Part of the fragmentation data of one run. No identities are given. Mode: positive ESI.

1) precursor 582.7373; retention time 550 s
very strong (>50%): 117.089	297.261	579.547
strong (20-50%): 175.142	248.853	282.276	302.210	365.138	387.224	580.552

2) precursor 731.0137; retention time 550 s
very strong (>50%): 727.481	727.965	728.496
strong (20-50%): 157.125	337.100	686.433	711.017	728.991	729.507	731.010

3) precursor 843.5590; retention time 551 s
very strong (>50%): 843.560
strong (20-50%): 841.079	841.582
medium (5-20%): 87.043	337.097	821.058	840.886
weak (<5%): 338.106	820.555	841.233

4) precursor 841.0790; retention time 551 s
very strong (>50%): 87.043	841.078
strong (20-50%): 820.561	821.046	838.607	839.100
medium (5-20%): 229.141	337.102	837.090	839.265

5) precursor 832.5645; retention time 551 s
very strong (>50%): 87.042
strong (20-50%): 117.090
medium (5-20%): 101.095	175.133	200.121	203.125	233.171	258.160	287.188	305.877

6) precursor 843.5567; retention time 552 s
very strong (>50%): 843.558
strong (20-50%): 841.076	841.582
medium (5-20%): 87.043	203.127	821.046	840.894
weak (<5%): 287.187	337.105	820.546

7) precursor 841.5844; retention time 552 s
very strong (>50%): 87.041	841.578
strong (20-50%): 337.106	820.549	821.067	838.587	839.095
medium (5-20%): 203.135	821.553	838.643

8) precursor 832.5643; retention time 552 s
very strong (>50%): 87.043
strong (20-50%): 200.118	203.128	287.186
medium (5-20%): 81.031	117.090	145.083	175.131	229.141	261.166

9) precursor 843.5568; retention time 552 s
very strong (>50%): 843.559
strong (20-50%): 841.082	841.584
medium (5-20%): 87.042	203.125	820.557	821.066	840.907	841.240	841.913

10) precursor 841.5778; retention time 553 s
very strong (>50%): 841.583
strong (20-50%): 87.043	820.562	821.051
medium (5-20%): 117.092	175.137	337.104	838.612	839.122	839.593

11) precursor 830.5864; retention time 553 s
very strong (>50%): 87.042
strong (20-50%): 175.135	203.126
medium (5-20%): 81.029	99.079	115.073	117.090	200.120	258.162	261.170

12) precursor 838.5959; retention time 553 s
very strong (>50%): 87.042
strong (20-50%): 337.108	820.556	821.050	821.556	838.606
medium (5-20%): 203.130	233.172	261.168	791.533

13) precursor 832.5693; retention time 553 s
very strong (>50%): 87.043
strong (20-50%): 117.089
medium (5-20%): 81.032	175.131	200.124	203.127	229.143	258.161	261.168	287.685

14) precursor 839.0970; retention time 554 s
very strong (>50%): 87.042
strong (20-50%): 258.162	337.100	820.546	821.053	839.105
medium (5-20%): 203.126	371.241	507.413	769.036

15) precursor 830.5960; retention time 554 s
very strong (>50%): 87.042
strong (20-50%): 229.143
medium (5-20%): 101.094	115.074	200.120	203.125	233.173	258.166	287.188	316.204

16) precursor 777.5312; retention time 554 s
very strong (>50%): 777.536
strong (20-50%): 775.560
medium (5-20%): 200.113	201.127	229.132	255.152	409.302	740.640	743.050	775.059

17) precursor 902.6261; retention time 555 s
very strong (>50%): 902.625
strong (20-50%): 900.141
medium (5-20%): 117.094	168.097	233.172	291.214	337.099	587.569	899.615	900.272

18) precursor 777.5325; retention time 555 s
very strong (>50%): 777.536
strong (20-50%): 117.090
medium (5-20%): 99.079	157.120	175.130	233.175	698.450	773.188	775.067	775.558

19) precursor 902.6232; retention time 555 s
very strong (>50%): 902.629
strong (20-50%): 900.144
medium (5-20%): 87.041	175.134	337.101	587.552	892.114	899.622	900.656	901.104

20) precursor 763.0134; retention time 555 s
very strong (>50%): 760.027	760.540	763.019
strong (20-50%): 81.031	87.044	101.070	115.072	157.121	247.833	760.199

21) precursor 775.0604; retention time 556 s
very strong (>50%): 775.068
strong (20-50%): 87.039	99.078	117.090	175.132	215.143	293.207	337.096	771.536	772.631

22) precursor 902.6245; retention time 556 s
very strong (>50%): 902.623
medium (5-20%): 117.089	175.133	563.380	899.131	899.648	900.152	900.652
weak (<5%): 349.254	899.098

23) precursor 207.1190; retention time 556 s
very strong (>50%): 165.112
strong (20-50%): 124.086	148.085	166.097
medium (5-20%): 83.059	124.057
weak (<5%): 84.041	125.084	149.083	167.101

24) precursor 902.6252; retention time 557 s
very strong (>50%): 902.621
strong (20-50%): 900.640
medium (5-20%): 337.099	900.149
weak (<5%): 87.042	117.090	175.136	587.556	899.640	899.972

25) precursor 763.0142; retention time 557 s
very strong (>50%): 763.014
strong (20-50%): 157.122	233.179	760.041	760.535	761.038
medium (5-20%): 99.080	117.088	177.116	235.161

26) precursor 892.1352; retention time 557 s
very strong (>50%): 117.090	175.133
strong (20-50%): 233.173	302.208
medium (5-20%): 101.098	186.125	215.148	273.189	291.216	487.326

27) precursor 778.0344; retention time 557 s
very strong (>50%): 778.037
strong (20-50%): 775.071	775.570
medium (5-20%): 87.043	117.089	175.127	757.511	775.520	776.061	776.528

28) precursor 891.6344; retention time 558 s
very strong (>50%): 117.090	175.132
strong (20-50%): 186.122	215.146	233.176	244.164	273.187	291.220	302.210
medium (5-20%): 81.029

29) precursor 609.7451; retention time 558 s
very strong (>50%): 609.745
medium (5-20%): 81.029	117.086	186.126	215.145	302.219	313.203	337.111	606.385	607.402

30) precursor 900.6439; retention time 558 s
very strong (>50%): 900.650
strong (20-50%): 117.090
medium (5-20%): 157.120	175.134	337.101	505.343	815.023	897.677	898.966	899.135

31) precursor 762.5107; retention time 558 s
very strong (>50%): 760.543	762.512
strong (20-50%): 101.069	157.121	760.038
medium (5-20%): 87.040	99.079	175.133	206.140	264.180

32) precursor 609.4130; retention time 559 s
very strong (>50%): 609.416
medium (5-20%): 81.029	117.090	186.125	215.147	602.085	602.440	603.408
weak (<5%): 331.209	606.427

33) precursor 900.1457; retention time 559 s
very strong (>50%): 117.091	175.132	900.151
strong (20-50%): 233.173	337.105	814.526
medium (5-20%): 81.029	215.142	815.534	816.070

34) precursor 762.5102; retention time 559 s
very strong (>50%): 762.518
strong (20-50%): 760.027
medium (5-20%): 87.043	99.079	101.071	157.120	206.138	215.159	233.177	760.541

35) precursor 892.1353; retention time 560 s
very strong (>50%): 117.090	233.172
strong (20-50%): 115.071	175.132	186.124	215.144	244.166	273.186	291.220
medium (5-20%): 81.030

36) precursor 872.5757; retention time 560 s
very strong (>50%): 872.578
strong (20-50%): 870.099	870.609
medium (5-20%): 81.030	87.042	849.591
weak (<5%): 203.123	258.167	301.199	850.060

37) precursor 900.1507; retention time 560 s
very strong (>50%): 900.145
strong (20-50%): 81.031	117.088	897.671
medium (5-20%): 87.041	101.098	587.545	816.065	898.179	898.542

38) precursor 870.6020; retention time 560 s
very strong (>50%): 87.042	117.088	870.597
strong (20-50%): 115.075	203.128	337.096	365.136	849.568	850.073	850.579

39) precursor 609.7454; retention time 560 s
very strong (>50%): 609.750
medium (5-20%): 81.032	87.043	117.091	157.099	175.131	267.154	331.229	607.765
weak (<5%): 203.088

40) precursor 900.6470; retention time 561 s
very strong (>50%): 900.642
strong (20-50%): 117.089	175.134
medium (5-20%): 157.102	186.121	337.104	814.532	898.195	898.693	899.135

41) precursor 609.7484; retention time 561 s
very strong (>50%): 609.748
medium (5-20%): 81.029	99.079	117.091	175.132	186.124	215.147	256.163	267.172
weak (<5%): 115.076

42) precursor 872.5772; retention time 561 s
very strong (>50%): 872.577
strong (20-50%): 870.100	870.602
medium (5-20%): 87.043	849.571	850.083
weak (<5%): 203.129	229.141	820.552	850.579

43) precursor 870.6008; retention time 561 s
very strong (>50%): 850.078	870.602
strong (20-50%): 87.043	849.584	867.620	868.123
medium (5-20%): 81.031	525.364	821.057	868.637

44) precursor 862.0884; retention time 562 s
very strong (>50%): 87.043
strong (20-50%): 117.089	203.128	229.142	258.163
medium (5-20%): 101.095	200.120	233.171	287.184	365.137

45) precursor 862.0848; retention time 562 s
very strong (>50%): 87.042
strong (20-50%): 203.130
medium (5-20%): 81.031	115.074	117.090	175.133	176.137	229.143	287.692	417.247

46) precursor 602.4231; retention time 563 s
very strong (>50%): 101.094	117.090	186.122	244.162	247.827	600.422
strong (20-50%): 111.110	115.071	215.142	228.819

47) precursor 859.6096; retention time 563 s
very strong (>50%): 87.042
strong (20-50%): 200.125	203.126	857.580
medium (5-20%): 101.097	117.090	175.129	233.174	258.165	316.200

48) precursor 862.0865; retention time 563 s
very strong (>50%): 87.043
strong (20-50%): 117.090	175.132	200.119	203.127
medium (5-20%): 108.085	229.141	233.170	258.161	261.167

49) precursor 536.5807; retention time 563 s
very strong (>50%): 282.277	536.577
strong (20-50%): 283.280
medium (5-20%): 281.293	284.294	299.305
weak (<5%): 99.079	310.309	533.294	533.359

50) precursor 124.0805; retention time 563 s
very strong (>50%): 82.061	83.035	100.088
strong (20-50%): 83.054	116.975

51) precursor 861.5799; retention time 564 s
very strong (>50%): 87.042
strong (20-50%): 117.088	203.128	233.175	258.160	859.596
medium (5-20%): 101.094	115.077	145.087	229.145

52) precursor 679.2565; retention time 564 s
very strong (>50%): 337.103	365.135
strong (20-50%): 366.141
medium (5-20%): 338.104	677.405
weak (<5%): 367.140	631.389

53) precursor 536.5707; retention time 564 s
very strong (>50%): 282.280	536.575
medium (5-20%): 281.294	283.283	284.294	285.295	299.305
weak (<5%): 284.262	300.314	337.103

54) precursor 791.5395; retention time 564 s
very strong (>50%): 117.090	791.533
strong (20-50%): 190.900	769.018	788.529	789.047	789.564
medium (5-20%): 87.040	166.099	337.104

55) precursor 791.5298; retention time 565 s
very strong (>50%): 791.531
strong (20-50%): 789.058	789.553
medium (5-20%): 175.131	177.121	235.165	285.823	689.449	747.491	788.533

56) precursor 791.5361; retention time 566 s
very strong (>50%): 791.529
strong (20-50%): 157.120	789.053	789.563
medium (5-20%): 87.042	117.090	206.138	235.163	291.216	787.536

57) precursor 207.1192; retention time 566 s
very strong (>50%): 165.112	207.123
strong (20-50%): 148.086	166.096
medium (5-20%): 83.058	124.088	149.088	166.115
weak (<5%): 125.071	167.099

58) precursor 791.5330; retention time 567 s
very strong (>50%): 791.533
strong (20-50%): 789.055	789.556
medium (5-20%): 87.041	99.077	117.090	157.120	206.141	787.561	788.541

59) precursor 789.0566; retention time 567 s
very strong (>50%): 785.516	786.022	786.542	787.031	787.547	789.055
strong (20-50%): 747.487	768.532	769.539	786.501

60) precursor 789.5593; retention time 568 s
very strong (>50%): 157.120	785.521	786.022	786.552	787.040	789.552
strong (20-50%): 99.080	747.477	768.536	787.536

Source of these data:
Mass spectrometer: maXis
Run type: blank
Title: Danone fermentation study
